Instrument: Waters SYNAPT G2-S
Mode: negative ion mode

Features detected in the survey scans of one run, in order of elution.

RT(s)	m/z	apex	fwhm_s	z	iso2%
157	600.166	5.9e2	5	-	-
157	804.126	4.4e2	9	-	-
157	406.166	3.7e2	4	-	-
158	300.046	2.0e3	25	-	-
158	504.008	1.8e3	26	1	-
158	430.004	1.1e3	26	1	-
158	390.081	9.0e2	4	-	-
158	310.001	7.1e2	11	-	-
158	437.025	5.8e2	21	-	-
158	255.233	5.8e2	20	-	-
158	685.052	5.7e2	9	-	-
158	872.115	3.0e2	7	-	-
158	412.062	2.8e2	7	-	-
159	707.969	4.6e2	22	-	-
159	241.082	3.4e2	6	-	-
161	331.091	9.5e2	5	-	-
161	309.109	5.2e2	6	-	-
161	128.036	3.3e2	5	-	-
161	466.855	3.1e2	4	-	-
161	245.096	3.0e2	8	-	-
162	611.138	7.7e2	4	-	-
162	399.075	3.7e2	6	-	-
162	592.871	3.3e2	10	-	-
162	178.932	3.1e2	14	-	-
163	150.915	4.8e2	16	-	-
164	382.100	4.5e2	6	-	-
164	290.949	4.0e2	17	-	-
164	512.852	4.0e2	10	-	-
164	239.997	3.6e2	10	-	-
165	208.961	3.5e2	22	-	-
165	528.858	2.8e2	13	-	-
167	398.867	6.3e2	46	-	-
167	586.856	6.1e2	53	-	-
167	267.073	4.2e2	8	-	-
167	534.876	3.3e2	23	-	-
168	281.251	3.0e2	6	-	-
169	514.892	8.1e2	20	-	-
169	466.888	5.1e2	9	-	-
169	379.921	3.0e2	7	-	-
170	571.130	2.7e3	4	-	-
